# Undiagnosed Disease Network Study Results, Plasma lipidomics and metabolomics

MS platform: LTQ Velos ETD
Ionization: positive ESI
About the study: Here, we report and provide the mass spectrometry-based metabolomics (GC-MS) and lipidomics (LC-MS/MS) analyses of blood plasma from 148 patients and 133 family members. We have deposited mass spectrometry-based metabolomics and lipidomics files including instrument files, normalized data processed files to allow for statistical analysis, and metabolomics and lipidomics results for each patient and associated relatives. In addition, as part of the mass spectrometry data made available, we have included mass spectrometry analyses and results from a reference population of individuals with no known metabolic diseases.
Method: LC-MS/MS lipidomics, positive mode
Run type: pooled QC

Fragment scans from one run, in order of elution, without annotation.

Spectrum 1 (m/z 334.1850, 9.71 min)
99.0209 21
113.1407 17
115.0968 19
149.0934 20
155.1701 12
157.0766 13
167.1091 19
169.1999 26
171.1049 23
215.0498 18
274.1111 24
299.1665 17
316.3451 69
317.1794 100

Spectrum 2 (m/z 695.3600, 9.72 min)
413.3068 28
451.1984 25
507.2395 25
565.2894 85
581.4135 27
607.3738 25
621.4363 25
635.3734 82
637.5715 51
651.3781 25
659.5124 37
676.7578 25
677.4710 100
678.4890 27

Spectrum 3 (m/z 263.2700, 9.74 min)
132.1337 100
245.2024 34

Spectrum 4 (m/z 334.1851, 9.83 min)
97.1128 26
99.1017 15
101.1186 15
111.0469 13
113.1079 13
115.0466 18
149.0852 11
157.0715 12
169.0540 20
171.1422 22
215.1301 19
274.2208 17
316.2309 59
317.1216 100

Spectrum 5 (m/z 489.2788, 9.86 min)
341.2024 5
359.2922 11
389.4211 5
401.2597 10
415.1447 5
429.1885 13
431.3343 26
433.0973 8
443.3904 5
445.3024 16
453.4374 16
471.2610 100
472.2490 38
480.8117 37

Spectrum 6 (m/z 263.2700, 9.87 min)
104.9919 8
132.1381 100
245.1529 7
245.2261 10

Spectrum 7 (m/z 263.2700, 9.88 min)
132.1516 100
245.2022 33

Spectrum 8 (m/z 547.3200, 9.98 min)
309.3161 7
415.3004 6
417.2584 22
459.3816 10
487.3050 29
488.4005 7
489.3474 13
501.4404 6
503.3436 6
511.2506 12
512.4250 9
528.5234 25
529.4455 100
530.3687 42

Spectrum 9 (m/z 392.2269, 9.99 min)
97.1257 13
99.1108 20
113.1009 21
115.0922 12
123.1602 11
148.9834 19
157.1126 20
279.1232 15
280.1526 22
332.1966 12
357.2842 32
373.4182 15
374.3123 68
375.1881 100

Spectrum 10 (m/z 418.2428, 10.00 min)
123.0442 7
275.1292 7
321.2917 7
331.3494 10
345.3286 7
359.1936 16
361.2169 9
363.1537 22
373.3249 10
375.2893 10
383.3590 12
400.2256 8
401.3199 100
402.2592 27

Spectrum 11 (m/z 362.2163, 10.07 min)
97.0579 19
99.0500 19
101.0377 13
111.0882 10
113.0983 17
115.0890 9
123.0385 9
157.0369 20
295.1818 7
302.2715 6
327.1855 14
343.4159 6
344.2692 28
345.1358 100

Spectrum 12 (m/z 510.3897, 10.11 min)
104.0487 54
184.1121 11
433.2814 11
450.2834 8
451.3773 15
452.3258 6
464.4664 4
474.5043 5
475.4015 5
491.3968 6
492.3638 45
493.3998 100

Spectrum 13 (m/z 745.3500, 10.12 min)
123.0410 11
133.0862 10
137.0568 6
181.0822 10
184.0729 100
185.0770 9
195.0994 7
221.1180 5
253.1023 5
253.1420 5
301.9289 5
631.2347 31
655.6454 6
687.2943 45

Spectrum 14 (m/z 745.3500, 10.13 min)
184.1044 13
503.4056 5
615.2676 15
657.5333 5
685.5862 13
687.3405 100
726.8431 10
727.6457 58
728.7742 26

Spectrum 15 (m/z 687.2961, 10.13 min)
198.9918 27
331.0855 32
387.1477 77
519.1085 19
575.1708 90
631.2335 100
687.2953 18

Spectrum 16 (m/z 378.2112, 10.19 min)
97.0660 57
99.1251 69
113.1181 28
115.1313 40
123.0535 32
141.1431 25
157.1976 31
159.2016 16
248.1556 38
318.1965 29
343.2912 23
359.4329 20
360.3086 100
361.1589 88

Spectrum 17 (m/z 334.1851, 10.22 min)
97.0347 39
101.0099 30
109.1206 13
113.0951 22
115.0748 17
157.0660 15
167.1330 15
169.1068 24
171.1027 24
204.1750 12
215.2112 14
299.2086 20
316.1822 63
317.1557 100

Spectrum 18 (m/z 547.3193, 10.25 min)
95.0857 48
97.0643 46
99.0436 73
104.1067 93
109.1011 75
113.0588 71
123.0412 66
123.0801 53
123.1173 53
133.0855 97
181.0845 37
255.1195 48
487.2667 68
488.2845 100

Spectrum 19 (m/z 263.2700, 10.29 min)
104.9919 14
132.1380 100
245.1161 4
245.1529 8
245.2259 9

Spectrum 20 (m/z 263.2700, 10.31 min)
132.1148 100
245.2310 27

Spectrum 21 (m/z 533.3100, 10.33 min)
403.2751 14
417.4672 5
431.3983 6
445.2995 11
457.4308 6
459.3696 8
473.3020 17
475.4157 12
497.4733 32
498.3826 7
514.5732 11
515.4634 100
516.3527 22
524.9226 30

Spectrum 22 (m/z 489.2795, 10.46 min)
359.2525 12
377.2119 9
401.2265 16
427.1814 9
429.2732 15
431.3355 16
443.4182 12
445.3800 17
453.4973 9
454.3441 10
470.5727 20
471.4151 100
472.3103 53
480.8053 63

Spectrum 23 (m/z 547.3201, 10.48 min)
417.2331 24
433.2624 9
447.1902 10
459.3151 7
473.2621 8
487.3127 27
489.3524 15
501.4826 7
503.2532 8
511.4191 9
512.3378 8
528.5938 36
529.4482 100
530.3227 42

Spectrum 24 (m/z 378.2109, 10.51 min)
98.9532 67
101.0580 20
111.1127 17
113.0934 36
115.0822 38
123.1351 16
141.1469 28
157.0364 51
248.2026 25
318.1854 27
343.2523 17
359.3692 19
360.3015 96
361.2544 100

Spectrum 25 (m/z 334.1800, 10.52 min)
97.0785 24
99.0160 22
101.0370 37
109.1371 14
113.1055 15
115.1411 18
123.1284 16
149.1271 15
155.1234 14
169.2042 18
171.1595 35
299.2913 15
316.1974 66
317.2574 100

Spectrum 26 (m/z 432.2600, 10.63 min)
99.0945 4
157.0763 4
302.2361 6
311.2840 13
312.3053 28
313.3013 6
381.2692 5
397.1331 10
414.5025 17
415.2202 100

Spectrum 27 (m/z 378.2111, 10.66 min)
97.0544 18
99.0161 26
101.0381 12
111.1020 11
113.0508 20
115.1028 24
123.0413 10
140.9602 18
157.1387 16
248.1787 10
318.1221 12
360.2746 61
361.2397 52
378.2156 100

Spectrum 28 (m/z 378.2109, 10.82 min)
97.0942 37
99.1316 49
101.0818 27
111.0587 40
113.0021 47
115.0670 48
123.0729 48
141.0979 33
157.1128 41
248.2327 52
342.2159 30
359.4336 35
360.2971 100
361.2537 76

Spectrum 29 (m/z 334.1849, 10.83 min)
97.1230 24
99.0424 18
101.0538 23
109.0693 17
112.9996 18
115.0926 19
149.1163 14
157.0918 22
167.1396 12
168.9893 21
171.0896 28
299.1694 17
316.2667 75
317.1633 100

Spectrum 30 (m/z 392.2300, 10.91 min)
99.0139 22
113.0354 30
149.0019 52
150.0717 34
157.0828 16
262.1182 23
279.1649 26
280.1343 58
356.3755 15
357.2821 34
373.4344 29
374.3877 93
375.2025 100
384.4088 17

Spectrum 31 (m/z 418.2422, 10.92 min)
123.0769 8
195.1506 9
275.1763 12
331.1150 8
359.2465 19
361.1960 13
363.2829 22
373.2940 8
375.3801 9
377.3580 10
383.2843 13
400.4552 9
401.3497 100
402.2366 33

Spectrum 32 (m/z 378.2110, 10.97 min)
99.0680 61
101.1100 23
111.1269 18
113.0479 29
115.0980 39
123.1033 27
157.0250 50
231.0166 20
248.2137 41
290.1984 13
318.1309 19
343.2058 15
360.2802 100
361.1271 70

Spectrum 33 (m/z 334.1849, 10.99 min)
97.1111 24
99.1079 14
101.1096 23
109.0819 14
111.1338 13
115.0587 14
123.1032 19
149.1367 16
157.1489 19
169.1163 23
171.1258 24
299.2514 14
316.2249 67
317.1841 100

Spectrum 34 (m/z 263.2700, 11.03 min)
104.9919 13
132.1379 100
245.1171 4
245.1525 7
245.2253 6

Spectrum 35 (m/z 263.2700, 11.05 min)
132.0959 100
245.1790 24

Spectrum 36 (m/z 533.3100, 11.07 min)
311.3144 6
403.2652 11
417.1823 6
445.2634 11
473.1771 17
475.4023 10
487.4750 6
489.3233 7
497.6026 26
498.3620 7
514.5099 14
515.4444 100
516.3202 22
524.9031 25

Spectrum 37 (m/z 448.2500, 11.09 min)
97.0513 16
109.1370 16
115.0512 19
123.1316 15
141.1400 29
157.1016 17
169.1411 30
290.2294 19
318.2502 39
403.3314 16
413.3116 38
429.4031 17
430.4382 72
431.2794 100

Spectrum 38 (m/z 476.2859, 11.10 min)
347.2756 10
389.0617 10
415.2667 8
417.2576 20
419.1892 16
421.2079 7
431.1049 8
433.2669 6
441.3221 12
442.2111 10
445.4514 6
458.5045 18
459.3234 100
460.2562 44

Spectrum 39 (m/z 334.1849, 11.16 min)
97.0244 34
99.0896 17
101.1354 27
109.0740 22
113.0818 28
115.1361 29
149.1256 15
157.0987 19
167.1907 21
169.1188 23
171.1429 20
299.2527 16
316.1903 80
317.2153 100

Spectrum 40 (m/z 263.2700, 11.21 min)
104.9919 12
132.1380 100
245.1529 8
245.2258 6

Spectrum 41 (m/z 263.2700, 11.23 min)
132.1656 100
245.1906 25

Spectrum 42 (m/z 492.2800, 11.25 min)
111.1441 9
123.0711 16
156.9912 9
362.3109 27
404.3390 9
415.3466 10
432.3002 27
456.5187 13
457.3058 20
473.4146 28
474.4012 100
475.2625 62
483.1923 10
483.8975 9

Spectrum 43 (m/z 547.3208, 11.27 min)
417.1920 22
459.2739 9
473.3098 6
487.2991 24
489.1449 18
501.4522 8
503.2571 12
511.6025 12
512.3825 8
515.4131 7
528.5584 40
529.4326 100
530.3412 46
538.7125 6

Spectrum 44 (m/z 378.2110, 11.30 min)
97.0315 19
99.0282 24
101.0752 14
111.0934 12
113.0417 13
115.0280 18
123.0901 11
141.1301 9
157.0351 17
248.1161 15
343.2007 12
360.1060 55
361.1640 36
378.2146 100

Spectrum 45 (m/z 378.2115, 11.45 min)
98.9810 40
113.0813 19
115.1183 40
141.1520 23
157.1304 40
171.1891 10
248.2283 26
290.3239 12
318.2251 21
319.1291 9
342.3499 11
343.2523 22
360.1359 100
361.2426 59

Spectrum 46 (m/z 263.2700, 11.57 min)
104.9920 9
132.1380 100
245.1164 4
245.1528 7
245.2252 4

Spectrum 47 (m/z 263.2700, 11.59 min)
132.1214 100
245.1544 20

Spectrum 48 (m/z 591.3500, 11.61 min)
347.3014 6
461.3015 25
503.3003 13
514.4722 8
515.4490 8
517.4715 9
531.2927 33
533.4592 22
547.4611 9
555.3202 10
556.3586 8
559.4846 8
573.3721 100
574.5128 43

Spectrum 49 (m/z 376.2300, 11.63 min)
97.0589 14
99.0483 41
111.0633 9
113.0926 10
115.1317 10
123.0973 9
157.0425 53
169.1329 8
299.1602 9
316.1236 9
341.1560 38
357.2602 7
358.4254 39
359.2171 100

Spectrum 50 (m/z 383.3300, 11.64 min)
123.0511 9
137.0495 10
251.1575 6
253.1281 14
267.1322 7
295.1599 18
309.1046 7
323.2047 100
324.2513 24
325.2418 7
337.2114 8
341.1547 8
347.3157 8
365.2193 61

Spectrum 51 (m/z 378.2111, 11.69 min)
97.0560 36
99.1308 41
101.0607 22
111.1371 24
113.0487 30
115.0576 40
123.0473 27
141.0414 31
157.1309 35
248.0901 31
318.1376 18
343.1516 16
360.2425 100
361.1393 83

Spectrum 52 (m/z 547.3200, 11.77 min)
417.3397 15
435.2845 6
459.3684 10
485.4037 6
487.4189 21
489.4007 14
501.5682 6
503.3244 10
511.4744 9
512.4033 12
515.4517 6
528.6831 30
529.4907 100
530.3418 39

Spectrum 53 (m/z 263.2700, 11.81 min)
104.9919 8
132.1380 100
245.1534 5
245.2260 4

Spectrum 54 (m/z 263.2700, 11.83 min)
132.1149 100
245.1316 19

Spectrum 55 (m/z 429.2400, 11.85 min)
239.1170 12
297.1368 17
299.1686 19
309.2740 27
311.2865 30
318.9529 23
325.2444 15
341.1978 52
369.2053 33
371.0803 33
383.2616 13
410.3101 18
411.2578 100
412.2292 41

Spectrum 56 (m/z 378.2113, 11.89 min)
97.0433 33
99.0373 53
101.0842 27
111.0820 31
113.0686 31
115.0740 48
123.1153 27
141.0757 21
157.0388 37
248.1958 34
318.2477 20
343.2051 19
360.2933 100
361.2347 82

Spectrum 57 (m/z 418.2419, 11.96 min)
99.0441 60
109.1004 78
111.0803 48
123.0403 52
123.0806 84
123.1155 74
137.0961 53
153.0890 43
174.9706 46
272.1873 44
348.1442 43
360.8412 86
397.2018 46
401.3031 100

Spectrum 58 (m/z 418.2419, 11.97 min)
123.1517 7
127.1544 8
275.1429 14
331.2941 9
359.1716 18
361.2845 10
363.2502 19
373.3338 11
376.9982 7
383.2986 15
384.2932 10
400.4243 10
401.2903 100
402.2778 28

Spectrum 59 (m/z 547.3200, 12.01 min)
305.0400 4
415.2956 5
417.2971 21
447.3063 7
459.4270 8
487.2303 23
489.3971 14
503.1350 4
511.3195 7
512.3262 12
528.5366 21
529.4857 100
530.4428 39
538.1108 5

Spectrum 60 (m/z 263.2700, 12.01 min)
104.9918 10
132.1380 100
245.1529 7
245.2255 4

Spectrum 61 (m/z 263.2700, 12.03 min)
132.1086 100
245.1815 20

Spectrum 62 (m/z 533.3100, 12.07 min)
255.1030 8
403.2057 28
417.4037 9
445.3774 17
457.2794 8
473.1583 37
475.3502 18
489.3584 12
497.5169 27
501.4806 16
514.5320 19
515.4094 100
516.4072 39
524.8796 53

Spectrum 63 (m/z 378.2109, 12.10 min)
97.0547 33
99.0828 45
111.0396 22
113.0841 37
115.0010 44
123.0558 32
141.0371 34
155.2026 16
157.1025 48
248.1049 24
318.2129 24
343.0027 17
360.2908 100
361.2020 61

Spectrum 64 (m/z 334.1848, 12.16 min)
101.0403 34
109.0983 15
111.1319 15
113.0368 22
115.1433 21
123.1397 14
141.1475 16
149.1244 22
157.1591 17
169.1421 15
171.0596 20
299.1608 17
316.2770 70
317.2345 100

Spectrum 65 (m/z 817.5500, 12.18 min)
219.2022 7
576.3148 66
632.3545 100
688.3521 24

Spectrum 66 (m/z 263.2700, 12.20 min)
104.9918 12
132.1379 100
245.1525 6

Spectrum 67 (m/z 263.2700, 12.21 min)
132.0986 100
245.1608 23

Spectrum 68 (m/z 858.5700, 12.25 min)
184.0907 18
391.2496 21
596.3837 18
640.4249 22
728.4189 40
737.3685 18
753.5717 18
795.4081 19
797.8099 21
798.7986 31
799.5497 28
839.9432 41
840.6520 100
841.6376 45

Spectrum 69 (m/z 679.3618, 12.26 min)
377.2607 15
435.3015 12
549.4364 36
565.4368 11
591.4876 19
607.0640 10
619.4404 35
621.5442 18
623.4750 12
633.6075 11
643.3845 11
660.6571 15
661.5369 100
662.5950 63

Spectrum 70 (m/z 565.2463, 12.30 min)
271.2055 10
279.1267 5
335.1782 18
453.1632 6
509.2219 100
547.4475 7

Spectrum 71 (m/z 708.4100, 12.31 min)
390.1393 15
578.3689 42
587.3391 15
620.4406 16
621.3805 34
623.3738 17
647.4713 27
648.4124 29
649.4916 22
650.5219 33
663.5363 26
673.4305 57
690.5540 91
691.5283 100

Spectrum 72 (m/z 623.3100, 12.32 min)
147.1167 9
148.1201 5
189.1636 3
244.9970 9
295.1089 4
296.1123 3
321.0281 4
377.0905 6
378.0941 7
433.1533 42
434.1566 64
435.1592 15
566.2487 3
623.3155 100

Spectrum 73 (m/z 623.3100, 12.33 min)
241.2639 7
242.2301 8
272.2655 14
335.1982 10
336.2897 12
433.1925 11
434.2345 17
435.3019 6
509.2452 6
510.2595 26
511.2631 26
565.4105 9
566.3693 59
567.3126 100

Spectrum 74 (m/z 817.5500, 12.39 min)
219.2592 7
575.3755 5
576.3089 58
632.3330 100
687.5107 8
688.4472 22
757.4453 5
799.7492 6

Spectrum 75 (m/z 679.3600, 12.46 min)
435.2533 17
491.3323 16
493.3931 15
521.1674 11
549.3945 46
565.4034 12
591.4603 21
605.5262 18
619.3421 36
621.5589 22
623.4334 12
635.3505 12
661.4736 100
662.5903 57

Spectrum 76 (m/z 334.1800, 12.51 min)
97.1065 34
99.0979 13
101.1196 26
113.1257 27
115.1108 17
157.1777 19
167.0967 15
169.0805 35
171.1080 28
215.0806 17
274.3347 14
299.2135 19
316.2857 78
317.1963 100

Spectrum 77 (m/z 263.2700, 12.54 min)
104.9918 12
132.1379 100
245.1527 7

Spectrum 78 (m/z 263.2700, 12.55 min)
132.1169 100
245.2023 22

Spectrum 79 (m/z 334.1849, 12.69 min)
97.0866 27
99.1338 11
101.1376 24
113.0532 17
115.0666 20
123.0972 17
157.0994 24
167.1653 11
169.0563 16
171.0950 17
274.1568 18
299.2318 19
316.1872 53
317.1488 100

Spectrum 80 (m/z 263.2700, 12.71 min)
104.9918 13
132.1379 100
245.1527 7

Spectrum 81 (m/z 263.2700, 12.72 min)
132.1008 100
245.1625 21

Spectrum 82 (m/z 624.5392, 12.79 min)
133.0156 5
177.0940 6
221.0966 7
273.2260 9
327.1719 53
467.3191 100
606.3557 6
607.4797 28

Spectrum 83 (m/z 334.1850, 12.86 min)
101.1037 24
109.1192 16
111.1522 20
113.0737 14
115.1000 30
123.0976 23
157.1355 22
167.1281 14
169.1508 39
171.1567 23
215.2067 17
274.2545 15
316.1603 55
317.1090 100

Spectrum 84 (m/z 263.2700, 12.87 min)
132.1616 100
245.1754 20

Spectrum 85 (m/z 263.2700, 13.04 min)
104.9919 11
132.1380 100
245.1528 6
245.2258 4

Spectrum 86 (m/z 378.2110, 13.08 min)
97.0480 38
99.0304 59
101.0748 26
111.0978 32
113.1074 45
115.0607 46
122.9992 48
155.1260 21
157.0575 36
248.1892 40
318.0520 26
343.2155 30
360.3176 100
361.2254 88

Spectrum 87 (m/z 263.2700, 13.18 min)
104.9919 10
132.1379 100
245.1530 6

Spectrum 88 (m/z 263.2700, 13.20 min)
132.0970 100
245.1410 20

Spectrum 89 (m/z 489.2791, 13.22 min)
317.1214 21
377.0435 30
401.1977 13
427.4709 9
429.1537 20
431.1935 15
433.1286 7
443.3529 8
445.3049 12
453.4724 11
470.4177 9
471.3358 100
472.2401 38
480.7321 64

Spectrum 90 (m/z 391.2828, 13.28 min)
99.0793 15
113.0951 38
114.0479 17
148.9803 100
150.0196 46
157.0200 13
166.9793 18
260.9410 13
262.0303 22
279.1346 52
280.1283 75
357.2163 22
374.3414 47
375.1740 50

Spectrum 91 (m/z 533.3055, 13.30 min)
255.1411 8
271.0942 8
343.0429 9
403.2847 20
445.3463 16
457.3542 9
459.2297 11
473.2720 29
475.2844 23
497.2460 16
514.5615 19
515.3833 100
516.3973 33
524.8485 58
